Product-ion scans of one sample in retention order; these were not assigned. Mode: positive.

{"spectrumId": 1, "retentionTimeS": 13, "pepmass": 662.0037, "mz_values": [163.0018, 198.9457, 214.9195, 220.9808, 232.9342, 258.9760, 262.0175, 276.9837, 288.8868, 292.9570, 305.0288, 320.8790, 344.8755, 351.9528, 359.8333, 362.8860, 419.8568, 455.9831, 459.8641, 474.8800, 512.3043, 538.8708, 559.9188, 568.4277, 596.8350, 621.7623, 622.0279, 658.8121], "intensity_values": [7, 8, 12, 7, 5, 7, 10, 7, 5, 8, 10, 9, 17, 5, 9, 8, 7, 6, 9, 6, 9, 6, 8, 6, 6, 5, 100, 5]}

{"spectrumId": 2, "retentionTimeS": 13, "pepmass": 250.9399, "mz_values": [86.9577, 116.9032, 140.9200, 158.9281, 204.9303, 214.8647, 214.9237, 219.9897, 232.9267, 234.9286, 244.0672, 244.9363, 250.9413], "intensity_values": [13, 7, 16, 18, 21, 10, 17, 16, 60, 10, 14, 11, 100]}

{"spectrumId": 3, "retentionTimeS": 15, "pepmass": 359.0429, "mz_values": [96.9235, 112.8987, 132.0064, 138.0523, 175.0398, 177.0091, 178.0091, 199.9912, 204.0246, 226.0056, 232.8949, 240.9617, 243.0336, 255.0354, 255.0681, 257.0471, 269.0489, 271.0578, 275.0411, 283.0278, 287.0583, 300.9995, 301.0372, 303.1113, 315.0536, 333.0691, 341.0446, 359.0435], "intensity_values": [3, 1, 1, 1, 1, 1, 1, 5, 4, 2, 2, 1, 2, 4, 1, 5, 21, 2, 1, 1, 3, 1, 8, 1, 2, 1, 1, 100]}

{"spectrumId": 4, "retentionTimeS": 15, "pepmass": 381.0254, "mz_values": [80.9492, 82.9450, 164.9266, 176.8913, 191.0431, 198.8668, 199.9916, 200.0424, 200.8500, 203.0530, 204.0550, 208.8815, 209.0440, 214.8921, 224.9097, 243.8364, 244.8784, 257.0298, 258.8447, 267.0274, 269.0475, 292.0742, 310.8454, 323.0108, 335.0342, 337.0304, 379.2049, 381.0248], "intensity_values": [7, 3, 7, 4, 6, 11, 18, 5, 3, 89, 6, 3, 4, 3, 3, 5, 4, 3, 4, 4, 8, 4, 4, 7, 4, 11, 4, 100]}

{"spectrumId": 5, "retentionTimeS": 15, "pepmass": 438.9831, "mz_values": [80.9489, 82.9460, 261.0455, 323.0206, 335.0257, 337.0371, 381.0269, 396.9980, 403.0070, 404.0099, 405.0186], "intensity_values": [5, 3, 2, 2, 2, 2, 16, 3, 100, 10, 4]}

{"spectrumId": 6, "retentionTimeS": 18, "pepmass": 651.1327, "mz_values": [203.0535, 269.0450, 315.0795, 316.0837, 337.0624, 353.0340, 359.0433, 360.0474, 381.0269, 403.0043, 651.1333], "intensity_values": [3, 5, 100, 15, 3, 2, 68, 6, 2, 2, 32]}

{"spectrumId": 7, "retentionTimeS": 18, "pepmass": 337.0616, "mz_values": [132.0033, 138.0550, 146.0196, 160.0352, 164.0328, 172.9778, 175.0476, 176.0276, 178.0069, 189.0629, 191.0788, 203.0774, 204.0245, 205.0286, 217.0589, 221.0884, 233.0510, 234.0541, 235.0669, 247.0682, 265.0647, 275.0614, 279.0567, 280.0583, 293.0717, 337.0616], "intensity_values": [4, 1, 1, 1, 1, 1, 2, 1, 2, 1, 1, 5, 11, 1, 3, 2, 4, 1, 2, 1, 1, 1, 10, 1, 3, 100]}

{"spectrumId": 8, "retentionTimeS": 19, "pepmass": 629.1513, "mz_values": [203.0534, 204.0245, 315.0798, 337.0617, 338.0652, 339.0625, 629.1517], "intensity_values": [2, 3, 15, 100, 14, 3, 8]}

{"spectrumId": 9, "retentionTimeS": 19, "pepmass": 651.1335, "mz_values": [203.0545, 269.0480, 301.0382, 315.0795, 316.0814, 317.0834, 337.0593, 359.0431, 360.0467, 381.0259, 403.0051, 438.9895, 651.1309], "intensity_values": [4, 5, 2, 100, 13, 4, 3, 67, 13, 2, 4, 2, 29]}

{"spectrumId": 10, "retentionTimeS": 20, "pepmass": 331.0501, "mz_values": [136.0112, 146.0123, 153.0372, 162.0489, 180.8902, 181.0685, 182.0372, 195.0477, 203.0537, 212.0956, 222.0270, 225.0566, 243.0270, 243.0655, 244.0695, 251.0380, 261.0720, 269.0398, 287.0558, 287.1159, 288.0559, 288.1617, 302.0487, 305.0107, 305.0666, 306.0694, 307.0787, 331.0517], "intensity_values": [3, 4, 3, 3, 2, 5, 3, 4, 8, 3, 3, 9, 4, 14, 3, 10, 6, 6, 19, 3, 3, 3, 3, 2, 27, 7, 3, 100]}

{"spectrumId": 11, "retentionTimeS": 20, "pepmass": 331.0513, "mz_values": [120.0164, 121.9899, 127.0231, 162.0514, 172.0276, 182.0296, 182.0797, 189.0511, 203.0605, 205.0770, 206.9877, 211.0738, 212.0549, 225.0530, 235.1003, 236.0151, 243.0249, 243.0692, 251.1103, 261.0272, 269.0467, 287.0555, 287.1214, 305.0672, 306.0638, 321.0684, 323.0768, 331.0508], "intensity_values": [3, 4, 3, 4, 4, 5, 3, 3, 4, 4, 4, 3, 3, 8, 6, 4, 4, 17, 4, 3, 8, 30, 5, 18, 3, 4, 3, 100]}

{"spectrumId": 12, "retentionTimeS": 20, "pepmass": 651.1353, "mz_values": [200.0402, 203.0511, 255.0324, 269.0464, 315.0799, 316.0855, 317.0905, 331.0492, 353.0264, 357.0158, 359.0431, 360.0449, 381.0290, 396.9864, 403.0074, 651.1356], "intensity_values": [2, 4, 4, 6, 100, 16, 3, 4, 3, 4, 65, 14, 3, 2, 2, 28]}

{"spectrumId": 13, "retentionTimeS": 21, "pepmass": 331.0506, "mz_values": [152.0515, 153.0413, 160.0661, 162.0133, 162.0497, 164.0120, 165.0354, 169.0330, 170.9960, 181.0331, 181.0655, 203.0557, 227.0347, 234.9852, 240.8437, 241.0029, 242.0003, 243.0582, 244.0686, 260.9842, 261.0830, 287.0554, 287.1896, 287.3236, 300.2451, 305.0635, 325.0011, 331.0515], "intensity_values": [3, 2, 3, 2, 13, 3, 3, 5, 3, 3, 3, 3, 3, 2, 2, 8, 4, 8, 3, 3, 6, 22, 3, 4, 3, 26, 3, 100]}

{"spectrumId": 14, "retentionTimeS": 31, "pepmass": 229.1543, "mz_values": [142.0845, 143.0887, 169.0459, 207.0295, 229.1547], "intensity_values": [23, 10, 9, 10, 100]}

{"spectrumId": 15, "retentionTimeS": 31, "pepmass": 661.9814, "mz_values": [161.1444, 169.0628, 175.0497, 247.0434, 315.0130, 315.0789, 317.1060, 337.0698, 343.0082, 353.0295, 368.9967, 370.0041, 405.0083, 412.9723, 435.4654, 438.1478, 448.0307, 477.9283, 481.0261, 512.9011, 518.9461, 557.0596, 583.9804, 592.0989, 614.9835, 622.0079, 659.9844, 661.9838], "intensity_values": [9, 9, 10, 10, 11, 39, 6, 12, 9, 10, 12, 7, 9, 8, 7, 7, 10, 7, 11, 8, 13, 7, 6, 10, 10, 20, 100, 29]}

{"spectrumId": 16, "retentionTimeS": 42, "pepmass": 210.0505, "mz_values": [94.0657, 99.9396, 107.0716, 118.0679, 120.0488, 136.0746, 146.0600, 150.0575, 151.0684, 163.0876, 164.0737, 164.9374, 174.0551, 192.0661, 210.0526], "intensity_values": [20, 9, 5, 8, 13, 25, 46, 5, 8, 23, 5, 8, 21, 100, 86]}

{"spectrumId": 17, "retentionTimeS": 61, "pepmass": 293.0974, "mz_values": [132.0512, 132.0674, 160.0623, 161.0644, 214.0449, 215.0239, 276.0960], "intensity_values": [13, 12, 100, 12, 5, 11, 7]}

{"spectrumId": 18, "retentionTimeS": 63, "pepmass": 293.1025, "mz_values": [114.0541, 132.0688, 160.0595, 161.0610, 191.0666, 234.0862, 234.9303, 247.0921, 293.1002], "intensity_values": [7, 28, 100, 8, 10, 8, 5, 24, 55]}

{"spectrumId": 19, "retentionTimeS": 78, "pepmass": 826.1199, "mz_values": [103.0400, 188.0712, 202.0493, 203.0499, 205.0987, 249.0588, 368.6666, 386.0366, 415.9619, 423.1474, 477.9985, 510.9055, 550.0433, 554.8530, 593.0418, 621.6333, 621.9671, 622.0311, 623.0390, 624.0241, 641.0233, 643.9655, 644.0107, 672.9882, 704.9556, 747.0120, 762.0363, 810.8820], "intensity_values": [6, 7, 4, 3, 37, 6, 5, 3, 4, 4, 3, 4, 3, 3, 4, 3, 3, 100, 17, 5, 4, 3, 17, 4, 2, 3, 4, 3]}

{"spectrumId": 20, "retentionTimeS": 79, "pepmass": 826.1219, "mz_values": [188.0713, 189.0810, 203.0515, 205.0989, 206.1013, 249.0608, 302.0535, 332.9540, 393.9727, 416.8756, 622.0305, 623.0286, 624.0198, 643.9660, 644.0200, 705.0690, 734.9279, 763.0551], "intensity_values": [15, 3, 4, 33, 3, 2, 2, 2, 2, 2, 100, 16, 3, 2, 5, 2, 2, 2]}

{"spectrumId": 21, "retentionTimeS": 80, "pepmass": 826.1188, "mz_values": [188.0711, 203.0607, 205.0991, 206.1014, 331.9523, 540.0051, 558.0153, 622.0276, 623.0308, 644.0050], "intensity_values": [16, 3, 22, 5, 2, 3, 2, 100, 15, 4]}

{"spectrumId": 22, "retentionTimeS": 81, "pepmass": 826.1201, "mz_values": [188.0713, 190.0761, 205.0980, 206.1024, 540.0170, 558.0207, 622.0285, 623.0347, 624.0408], "intensity_values": [26, 2, 25, 3, 2, 3, 100, 19, 5]}

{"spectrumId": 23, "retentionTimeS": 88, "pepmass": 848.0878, "mz_values": [188.0702, 207.0987, 227.0447, 227.0799, 249.0624, 292.0568, 409.1851, 420.9722, 431.1721, 462.5002, 466.0992, 472.0440, 475.1362, 543.0479, 553.0634, 612.0851, 643.9907, 645.0250, 667.0044, 687.0566, 719.1766, 728.6323, 739.9874, 753.0754, 770.6801, 773.2355, 786.5627, 844.6262], "intensity_values": [4, 5, 12, 100, 19, 5, 5, 9, 13, 8, 9, 8, 6, 8, 6, 5, 21, 8, 7, 6, 5, 7, 5, 7, 7, 4, 7, 6]}

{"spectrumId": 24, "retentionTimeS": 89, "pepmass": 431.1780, "mz_values": [116.9989, 182.0566, 204.9175, 227.0798, 228.0779, 230.0099, 249.0649, 261.0511, 303.0786, 305.9950, 329.0114, 329.0496, 375.8824, 398.0730, 410.1875], "intensity_values": [5, 4, 5, 100, 11, 5, 8, 6, 9, 9, 13, 9, 7, 7, 5]}

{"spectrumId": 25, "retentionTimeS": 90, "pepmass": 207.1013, "mz_values": [118.0661, 119.0361, 125.9878, 144.0788, 145.0833, 146.0617, 146.0891, 147.0643, 159.0901, 160.1009, 188.0713, 189.0418, 189.0745, 190.0740], "intensity_values": [5, 2, 3, 3, 5, 13, 2, 21, 2, 5, 18, 2, 100, 9]}

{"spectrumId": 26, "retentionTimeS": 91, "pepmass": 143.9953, "mz_values": [84.9615, 115.0572, 117.0715, 117.9801, 130.0516, 143.9986], "intensity_values": [100, 36, 94, 35, 46, 36]}

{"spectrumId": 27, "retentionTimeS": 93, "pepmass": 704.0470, "mz_values": [132.9923, 257.9846, 273.0753, 372.9876, 376.8589, 386.8571, 474.8551, 480.8154, 521.0390, 565.0610, 598.0038, 601.9103, 601.9675, 602.0152, 614.9051, 639.9390, 643.9336, 644.0100, 645.0113, 645.0783, 674.9269, 677.0575], "intensity_values": [7, 6, 3, 3, 3, 3, 3, 3, 3, 2, 3, 3, 4, 4, 3, 3, 6, 100, 29, 5, 3, 4]}

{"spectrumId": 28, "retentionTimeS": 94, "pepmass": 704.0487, "mz_values": [203.0546, 249.0658, 382.8331, 394.9390, 519.0215, 541.9097, 545.9365, 643.5694, 643.9143, 644.0106, 645.0100, 646.0197], "intensity_values": [3, 4, 3, 3, 2, 2, 3, 2, 2, 100, 34, 4]}

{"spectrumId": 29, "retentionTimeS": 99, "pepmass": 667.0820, "mz_values": [83.0280, 185.0096, 290.9487, 304.9336, 311.0262, 329.9589, 331.9500, 395.0790, 428.9985, 430.8569, 493.9409, 510.9451, 523.9119, 535.0814, 587.0515, 606.9742, 621.9341, 622.0277, 623.0327, 624.0243], "intensity_values": [8, 5, 7, 5, 8, 6, 6, 9, 7, 5, 14, 6, 10, 7, 6, 5, 5, 100, 10, 6]}

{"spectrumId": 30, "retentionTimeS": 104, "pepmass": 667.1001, "mz_values": [175.0353, 353.9354, 355.9519, 393.9686, 415.9702, 424.9109, 444.8981, 472.1246, 494.0065, 502.8947, 510.0702, 521.9173, 540.0186, 541.0055, 546.8016, 559.0031, 608.0193, 620.0431, 622.0318, 622.9808, 623.0325, 624.0342, 624.2003, 645.8273], "intensity_values": [8, 13, 8, 6, 7, 8, 8, 4, 5, 10, 8, 8, 11, 7, 7, 6, 5, 6, 100, 14, 46, 4, 5, 8]}

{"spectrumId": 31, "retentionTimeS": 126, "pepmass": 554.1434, "mz_values": [150.0576, 165.0679, 167.0639, 167.0979, 182.0795, 184.0972, 196.0437, 214.0529, 215.0552, 279.9591, 326.0481, 342.1021, 359.9495, 360.1339, 364.0139, 430.9666, 439.0591, 441.6888, 465.4966, 474.0111, 486.8098, 495.0823, 509.0383, 554.1407], "intensity_values": [6, 26, 9, 11, 9, 26, 13, 100, 30, 12, 6, 7, 6, 9, 5, 7, 7, 11, 12, 7, 5, 8, 9, 24]}

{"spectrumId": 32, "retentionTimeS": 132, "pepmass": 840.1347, "mz_values": [145.0475, 173.0839, 185.1521, 210.0243, 217.1924, 250.9393, 311.9521, 402.0180, 420.2028, 461.8975, 466.7343, 481.0176, 504.9677, 534.7397, 572.9705, 608.9584, 641.9587, 644.0099, 645.0178, 645.9990, 682.9111, 695.8716, 704.5784, 722.3917, 731.7945, 762.0090, 768.2530, 806.1291], "intensity_values": [9, 8, 5, 6, 4, 6, 8, 14, 6, 5, 6, 9, 7, 7, 7, 5, 11, 100, 22, 8, 6, 8, 5, 9, 6, 8, 8, 13]}

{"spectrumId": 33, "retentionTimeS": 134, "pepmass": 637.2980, "mz_values": [186.0715, 258.1868, 258.2643, 259.1863, 261.9565, 266.0951, 287.0751, 295.0921, 325.1058, 378.0116, 434.2095, 435.2018, 438.0191, 458.9637, 460.9803, 489.9432, 537.6466, 553.9033, 577.0383, 585.1579, 593.0330, 597.9401, 600.5191, 601.3038, 605.9598, 632.1065, 637.2998], "intensity_values": [8, 65, 9, 8, 4, 7, 9, 6, 6, 5, 14, 5, 11, 5, 6, 6, 7, 4, 5, 6, 5, 7, 9, 4, 6, 5, 100]}

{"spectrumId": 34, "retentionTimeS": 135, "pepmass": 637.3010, "mz_values": [199.1149, 258.1822, 259.1937, 285.2007, 296.9753, 309.0841, 410.8287, 424.8713, 434.2109, 452.0923, 476.1760, 581.0519, 615.0580, 637.2941], "intensity_values": [3, 32, 6, 9, 4, 4, 6, 4, 21, 6, 9, 4, 6, 100]}

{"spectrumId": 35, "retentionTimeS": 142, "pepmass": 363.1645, "mz_values": [90.9783, 153.1291, 177.0546, 191.0017, 222.0260, 228.0280, 232.9871, 245.9642, 269.0054, 289.0042, 305.1595, 319.1196, 320.9008, 342.8782, 343.1311, 346.2237, 361.2343, 363.1620], "intensity_values": [9, 6, 9, 6, 6, 6, 19, 9, 8, 13, 16, 6, 8, 11, 10, 10, 6, 100]}

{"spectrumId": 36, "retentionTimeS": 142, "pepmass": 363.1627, "mz_values": [128.0672, 213.1108, 238.0453, 258.9205, 273.9853, 292.7115, 298.0452, 301.9847, 361.0832, 361.2346, 363.1598], "intensity_values": [8, 9, 13, 10, 5, 10, 11, 8, 9, 7, 100]}

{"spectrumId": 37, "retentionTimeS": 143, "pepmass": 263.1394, "mz_values": [162.9987, 165.0870, 181.0684, 200.8745, 203.0602, 210.1172, 220.9364, 222.0626, 263.1407], "intensity_values": [5, 7, 6, 7, 9, 4, 4, 8, 100]}

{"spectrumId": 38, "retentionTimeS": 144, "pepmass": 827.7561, "mz_values": [226.1191, 240.1318, 244.1293, 316.1306, 340.1648, 344.1241, 355.1461, 619.2978, 631.2913, 644.0045, 645.0127, 662.3267, 673.9180, 708.3802, 711.6969, 722.4135, 753.1439, 769.3885, 771.3575, 780.0084, 787.3410, 792.4151, 805.7673, 806.9250, 810.5754, 811.4495, 818.4569, 827.7531], "intensity_values": [22, 31, 37, 17, 16, 31, 25, 24, 20, 34, 20, 22, 18, 23, 22, 17, 22, 18, 20, 17, 21, 17, 19, 18, 29, 16, 16, 100]}

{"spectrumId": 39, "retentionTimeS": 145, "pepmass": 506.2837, "mz_values": [102.0565, 129.1012, 137.0813, 159.0889, 175.1168, 201.1480, 216.1044, 216.1333, 289.2067, 309.1846, 323.6993, 338.6840, 398.2473, 401.2850, 402.0321, 407.2216, 416.2339, 429.7641, 435.7788, 450.2520, 459.9193, 479.1163, 488.3051, 501.7940, 502.0325, 502.2974, 502.5383, 506.2816], "intensity_values": [14, 18, 6, 15, 19, 6, 6, 19, 6, 7, 6, 8, 6, 8, 8, 6, 8, 7, 6, 7, 15, 6, 6, 9, 7, 10, 7, 100]}

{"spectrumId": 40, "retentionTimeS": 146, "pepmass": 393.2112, "mz_values": [113.0590, 240.9584, 248.8956, 288.9652, 294.9962, 306.9764, 324.9753, 328.1286, 329.1609, 329.6723, 332.1122, 334.0392, 334.8713, 337.0201, 348.0081, 367.0207, 369.0168, 391.1657, 393.2112], "intensity_values": [4, 5, 3, 4, 5, 3, 3, 3, 4, 4, 6, 5, 5, 3, 7, 3, 4, 6, 100]}

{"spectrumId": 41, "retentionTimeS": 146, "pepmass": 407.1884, "mz_values": [102.0542, 141.0635, 170.0602, 174.9770, 175.1198, 177.0748, 217.1402, 224.1097, 226.0905, 231.1383, 252.0495, 253.1683, 263.0294, 269.9720, 288.2002, 313.1620, 329.0851, 342.8827, 349.1776, 361.9326, 364.9878, 369.1716, 373.0851, 377.0211, 380.1683, 398.2278, 405.1717, 407.1907], "intensity_values": [5, 5, 6, 6, 6, 4, 4, 3, 6, 6, 4, 4, 4, 7, 10, 4, 3, 4, 8, 8, 5, 6, 4, 5, 3, 6, 5, 100]}

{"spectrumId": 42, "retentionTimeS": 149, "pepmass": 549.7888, "mz_values": [83.0632, 110.0731, 111.0763, 130.0649, 138.0686, 157.1111, 159.0921, 165.0794, 169.0749, 175.1193, 201.1267, 215.1413, 270.1187, 279.1230, 288.1356, 288.2000, 296.1530, 307.1224, 324.1447, 325.1439, 368.1145, 384.2586, 435.1847, 453.1927, 460.2374, 481.2628, 548.2097, 549.7878], "intensity_values": [2, 13, 2, 2, 2, 1, 3, 1, 2, 5, 2, 1, 1, 2, 1, 1, 6, 1, 6, 4, 1, 2, 2, 2, 1, 1, 1, 100]}

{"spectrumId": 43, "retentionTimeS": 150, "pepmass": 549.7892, "mz_values": [83.0231, 102.0552, 110.0701, 111.0762, 132.0807, 138.0666, 159.0907, 170.0827, 171.1706, 175.1187, 187.0859, 233.1502, 253.1054, 270.1166, 271.1644, 279.1181, 296.1504, 297.1500, 324.1462, 341.1767, 453.1960, 455.0041, 471.2313, 492.5633, 506.8462, 540.7800, 541.2845, 549.7867], "intensity_values": [3, 3, 7, 6, 5, 4, 9, 3, 4, 3, 4, 4, 4, 3, 4, 6, 8, 7, 8, 3, 4, 3, 5, 3, 3, 7, 4, 100]}

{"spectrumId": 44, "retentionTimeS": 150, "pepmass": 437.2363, "mz_values": [167.0358, 167.0682, 201.1163, 220.1065, 236.1579, 261.1528, 263.1436, 264.1662, 265.1668, 269.1599, 277.1664, 281.0402, 287.0658, 297.1024, 317.1511, 325.1495, 327.6505, 334.9747, 344.9926, 377.9357, 391.0032, 394.1808, 394.2435, 394.9747, 401.1129, 428.1773, 435.2144, 437.2384], "intensity_values": [3, 5, 6, 8, 5, 5, 5, 4, 6, 3, 7, 6, 3, 5, 4, 3, 8, 5, 3, 5, 5, 5, 17, 4, 4, 4, 7, 100]}

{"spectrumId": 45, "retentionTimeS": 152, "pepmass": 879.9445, "mz_values": [83.0236, 126.0521, 144.0730, 167.0316, 169.0790, 186.0756, 196.0588, 197.0443, 204.0857, 256.0827, 274.0948, 275.0979, 292.1046, 314.8778, 331.9175, 341.1870, 470.7809, 571.3499, 623.9246, 715.9140, 763.8839, 765.3932, 766.1470, 792.6917, 811.1011, 848.4268, 876.3889, 879.9455], "intensity_values": [15, 12, 16, 24, 12, 27, 14, 19, 24, 32, 100, 19, 46, 15, 17, 18, 15, 15, 12, 13, 22, 13, 20, 12, 14, 15, 15, 13]}

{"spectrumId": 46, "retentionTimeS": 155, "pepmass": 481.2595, "mz_values": [101.0723, 130.0690, 159.0792, 170.0600, 189.0524, 201.1248, 203.0719, 216.0962, 246.1169, 271.1085, 272.0936, 273.1800, 276.0894, 288.1379, 294.1268, 299.1089, 304.1560, 316.1231, 342.8762, 358.0927, 368.1212, 370.7142, 403.1692, 463.7479, 472.2725, 472.7370, 473.2486, 481.2557], "intensity_values": [16, 44, 19, 88, 19, 16, 40, 24, 17, 18, 17, 17, 17, 50, 17, 16, 19, 24, 17, 16, 19, 18, 18, 34, 19, 28, 73, 100]}

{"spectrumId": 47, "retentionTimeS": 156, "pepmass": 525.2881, "mz_values": [195.1060, 266.8527, 276.9213, 286.8514, 305.0102, 306.1739, 315.0991, 335.9377, 339.9548, 346.0389, 353.0574, 362.9669, 384.8699, 389.0995, 390.8235, 401.2704, 407.9101, 422.9704, 426.9666, 442.8666, 464.9233, 508.1620, 525.2872], "intensity_values": [2, 2, 2, 2, 2, 2, 3, 5, 1, 3, 3, 3, 2, 3, 2, 4, 2, 2, 3, 2, 2, 3, 100]}

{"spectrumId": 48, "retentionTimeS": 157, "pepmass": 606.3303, "mz_values": [144.0603, 159.0943, 166.0613, 213.1188, 216.1063, 217.1005, 227.0816, 240.9337, 246.0983, 251.1435, 341.1750, 396.9576, 400.3875, 416.9566, 417.0478, 428.9290, 436.9320, 441.0177, 447.0332, 468.9102, 543.1179, 549.7828, 550.2622, 565.1093, 583.7960, 598.9818, 604.2625, 606.3297], "intensity_values": [17, 13, 9, 16, 15, 11, 17, 8, 12, 9, 10, 13, 12, 10, 9, 8, 11, 10, 12, 9, 14, 14, 17, 9, 15, 9, 10, 100]}

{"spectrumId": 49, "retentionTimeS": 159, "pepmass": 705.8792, "mz_values": [197.1317, 201.1250, 227.1643, 249.8151, 254.1456, 274.0966, 292.1030, 325.1910, 394.2009, 442.2139, 455.7225, 456.2554, 515.9954, 519.7819, 520.2829, 546.8185, 581.3037, 585.9169, 611.3199, 617.8495, 634.5131, 644.0115, 644.7079, 645.0178, 655.8304, 686.3958, 702.9019, 704.0212], "intensity_values": [3, 6, 4, 3, 3, 3, 7, 4, 3, 3, 3, 12, 3, 9, 4, 4, 3, 3, 4, 3, 3, 100, 3, 15, 3, 4, 4, 3]}

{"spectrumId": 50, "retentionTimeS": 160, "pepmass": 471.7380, "mz_values": [86.0983, 87.1005, 110.0696, 132.1023, 133.1038, 159.0938, 169.0782, 191.1089, 245.1861, 278.1266, 279.1302, 296.1416, 306.1122, 307.1221, 322.8385, 324.1486, 325.1464, 331.1311, 348.1386, 370.1899, 395.0414, 397.6758, 398.1039, 406.1989, 421.4647, 453.1971, 454.1912, 462.7183], "intensity_values": [100, 5, 11, 45, 9, 6, 5, 6, 17, 6, 6, 13, 11, 7, 5, 29, 7, 7, 5, 5, 6, 6, 7, 8, 7, 11, 6, 5]}

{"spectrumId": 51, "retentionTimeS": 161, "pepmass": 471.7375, "mz_values": [86.0982, 87.1007, 110.0723, 132.1019, 133.1036, 159.0944, 205.0944, 245.1865, 296.1487, 297.1601, 298.1272, 317.1067, 324.1438, 325.1498, 332.2225, 349.1559, 350.1540, 397.1853, 397.6830, 406.1804, 406.6954, 427.1753, 435.1849, 438.1753, 440.7306, 445.7043, 453.1780, 462.7362], "intensity_values": [100, 14, 9, 40, 7, 6, 4, 31, 16, 6, 4, 4, 13, 6, 5, 6, 7, 15, 7, 6, 6, 5, 7, 5, 4, 5, 6, 10]}

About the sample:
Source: Homo sapiens
Mass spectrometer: maXis
Preparation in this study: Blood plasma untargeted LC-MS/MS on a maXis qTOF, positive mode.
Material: blood plasma
Time: 480 min after dosing
Clinical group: after antibiotics
Method: LC-MS/MS positive mode maXis
Treatment: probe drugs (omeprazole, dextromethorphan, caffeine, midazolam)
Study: INN - Drug Metabolism Blood
Tags: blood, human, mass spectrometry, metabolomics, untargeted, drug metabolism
